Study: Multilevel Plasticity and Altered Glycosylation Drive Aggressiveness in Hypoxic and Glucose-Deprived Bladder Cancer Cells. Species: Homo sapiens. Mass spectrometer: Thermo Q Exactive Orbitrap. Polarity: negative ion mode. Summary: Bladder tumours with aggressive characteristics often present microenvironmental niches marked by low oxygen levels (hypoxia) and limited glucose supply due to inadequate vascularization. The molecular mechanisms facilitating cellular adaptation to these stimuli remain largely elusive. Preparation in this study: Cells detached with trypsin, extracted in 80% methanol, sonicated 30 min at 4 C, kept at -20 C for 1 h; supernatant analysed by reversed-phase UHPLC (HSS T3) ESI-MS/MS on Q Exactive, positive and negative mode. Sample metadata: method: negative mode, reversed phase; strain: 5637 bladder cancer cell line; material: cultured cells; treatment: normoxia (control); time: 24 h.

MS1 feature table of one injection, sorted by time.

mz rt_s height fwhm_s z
94.9940 341 1.9e5 7 -
295.1560 341 1.6e5 7 -
440.8167 341 1.2e5 68 -
380.8668 341 1.2e5 28 -
226.9183 341 1.1e5 104 -
128.9588 341 9.9e4 253 -
320.9029 341 9.3e4 244 -
337.8925 341 8.3e4 63 -
316.8702 341 7.1e4 11 -
211.0978 341 5.2e4 9 -
370.8700 342 5.8e5 310 -
229.1813 342 2.0e5 8 -
212.9162 342 1.4e5 299 -
289.9386 342 1.0e5 159 -
396.7898 342 9.6e4 58 -
308.7705 342 8.1e4 38 -
408.7900 342 7.2e4 28 -
186.8733 342 6.9e4 92 -
306.8601 342 6.5e4 41 -
101.9509 344 2.4e5 364 -
176.9616 344 2.0e5 17 -
232.9250 344 1.9e5 345 -
438.8580 344 9.4e4 129 -
438.8229 344 8.3e4 38 -
254.9422 344 8.0e4 57 -
387.8429 344 7.9e4 21 -
147.0135 344 7.2e4 8 -
187.9417 344 7.2e4 79 -
362.8753 344 7.1e4 12 -
310.9031 344 6.5e4 36 -
103.0391 344 6.3e4 57 -
180.8618 344 5.5e4 13 -
144.9228 344 5.4e4 13 -
334.8653 345 1.1e5 312 -
222.8995 345 8.2e4 158 -
164.8739 345 6.3e4 18 -
175.0178 345 6.2e4 36 -
218.8815 345 6.0e4 18 -
194.9564 345 5.8e4 13 -
215.1654 346 1.9e5 9 -
326.8518 346 1.0e5 151 -
284.9188 346 6.9e4 18 -
187.9292 346 5.4e4 7 -
309.1718 348 1.7e5 8 -
213.1498 348 1.3e5 41 -
283.2651 348 8.8e4 31 -
185.1545 348 6.4e4 17 -
273.0666 349 3.6e5 8 -
289.0390 349 3.4e5 7 -
251.1660 349 2.9e5 7 -
114.9878 349 2.7e5 365 -
418.9973 349 1.7e5 7 -
225.1500 349 8.8e4 5 -
174.9667 349 7.9e4 30 -
100.9525 349 7.9e4 65 -
161.9330 349 7.6e4 46 -
316.8155 349 5.7e4 14 -
324.8799 352 7.0e4 45 -
192.9100 352 5.3e4 8 -
290.8943 353 1.4e5 244 -
357.8271 353 1.1e5 59 -
214.8909 353 1.0e5 9 -
182.9052 353 5.4e4 11 -
279.1610 354 1.1e5 11 -
290.9349 354 1.1e5 154 -
449.8490 354 8.7e4 62 -
464.8233 354 6.9e4 45 -
305.9103 354 6.8e4 50 -
451.8623 354 6.6e4 16 -
257.9018 355 6.0e5 301 -
220.8964 355 3.0e5 200 -
354.8922 355 2.0e5 258 -
483.8084 355 1.1e5 63 -
199.8942 355 7.0e4 17 -
201.1131 355 6.8e4 5 -
195.8741 355 5.7e4 8 -
193.9502 355 5.6e4 12 -
241.1451 357 4.0e5 11 -
389.8926 357 7.9e4 61 -
144.1105 357 6.8e4 45 -
469.3662 358 2.8e5 7 -
201.1497 358 1.2e5 12 -
276.8975 358 9.0e4 71 -
180.0664 358 7.0e4 11 -
326.9047 358 5.2e4 8 -
313.2144 359 2.2e5 8 -
322.9177 359 9.5e4 167 -
308.9080 359 8.1e4 62 -
283.8761 359 6.7e4 63 -
171.0197 359 6.6e4 44 -
249.1540 359 6.5e4 9 -
171.8883 359 5.1e4 12 -
178.9488 361 3.8e5 385 -
257.1766 361 2.5e5 8 -
336.8808 361 2.4e5 70 -
199.1339 361 1.3e5 13 -
405.8653 361 1.1e5 61 -
518.8332 361 8.9e4 58 -
328.8370 361 5.1e4 16 -
160.9756 362 4.2e5 396 -
214.8904 362 1.0e5 20 -
454.8223 362 9.6e4 108 -
316.8702 362 6.4e4 26 -
502.8592 362 5.8e4 12 -
344.8633 362 5.6e4 40 -
321.8737 362 5.6e4 5 -
183.0042 362 5.4e4 9 -
161.9478 362 5.1e4 12 -
255.1610 363 1.1e5 5 -
403.8325 363 9.4e4 61 -
296.8840 363 8.7e4 58 -
277.9155 363 8.6e4 95 -
253.1451 365 1.1e5 5 -
174.9429 365 8.4e4 28 -
258.9016 365 5.1e4 9 -
226.9659 366 1.2e5 400 -
223.1013 367 6.4e5 9 -
239.1294 367 3.8e5 8 -
219.1757 367 1.7e5 447 -
324.8646 367 1.4e5 116 -
195.1390 367 1.2e5 7 -
288.8075 367 6.6e4 16 -
227.2019 369 7.1e4 32 -
395.2451 370 1.6e5 7 -
194.9563 370 5.6e4 18 -
267.1610 371 1.2e5 25 -
387.8601 371 1.1e5 108 -
226.9705 373 1.2e5 349 -
159.9816 373 8.3e4 179 -
353.8711 373 6.9e4 29 -
256.8390 373 6.6e4 14 -
338.8415 373 5.1e4 7 -
323.8596 374 6.1e4 9 -
392.9350 374 5.0e4 12 -
237.8868 375 4.4e5 135 -
309.1718 375 1.8e5 9 -
102.9224 375 1.8e5 365 -
174.9637 375 1.3e5 319 -
214.8910 375 1.0e5 15 -
360.8414 375 9.1e4 111 -
384.8479 375 8.5e4 61 -
360.9711 375 6.9e4 34 -
200.0120 377 6.0e5 8 -
202.0091 377 2.1e5 8 -
232.9151 377 1.2e5 401 -
308.8860 377 7.9e4 59 -
176.9060 377 7.6e4 17 -
356.9767 377 6.6e4 81 -
321.8737 377 5.5e4 8 -
176.9615 378 2.2e5 25 -
190.9353 378 8.6e4 115 -
224.1660 379 1.4e5 5 -
174.9480 379 1.3e5 29 -
467.8357 379 1.1e5 63 -
194.0821 379 8.7e4 13 -
174.8941 379 6.0e4 54 -
156.9629 379 5.9e4 20 -
146.0241 379 5.2e4 13 -
159.9788 381 3.5e5 399 -
247.8728 381 2.5e5 143 -
418.8960 381 9.9e4 156 -
311.8592 381 7.7e4 54 -
272.9599 381 6.7e4 36 -
318.9073 381 6.6e4 33 -
215.8692 381 6.3e4 24 -
438.8231 381 5.2e4 11 -
512.3009 382 4.1e5 8 -
243.1971 382 1.7e5 25 -
292.8916 382 1.3e5 100 -
176.9518 382 1.2e5 347 -
263.8774 382 6.2e4 16 -
161.9479 382 5.6e4 13 -
332.7954 382 5.5e4 11 -
130.9651 382 5.0e4 8 -
175.9592 383 5.7e5 388 -
333.2083 383 3.5e5 7 -
136.9317 383 1.6e5 354 -
174.9425 383 1.0e5 81 -
387.8782 383 6.3e4 34 -
214.8619 383 6.2e4 74 -
362.8750 383 6.2e4 36 -
309.8612 385 1.5e5 65 -
214.8693 385 8.5e4 23 -
154.8999 385 7.2e4 8 -
353.8955 385 7.0e4 16 -
195.8740 385 6.5e4 26 -
306.7736 385 5.7e4 12 -
192.9587 386 3.8e5 308 -
176.9613 386 2.2e5 7 -
343.2137 386 1.2e5 9 -
149.8867 386 8.7e4 156 -
234.1584 386 4.8e4 19 -
172.9576 387 5.4e5 432 -
431.1853 387 1.4e5 5 -
257.9198 387 1.4e5 381 -
176.9060 387 5.8e4 11 -
245.8953 387 5.5e4 13 -
168.9198 387 5.4e4 18 -
211.1341 388 4.2e5 8 -
201.1496 388 1.9e5 7 -
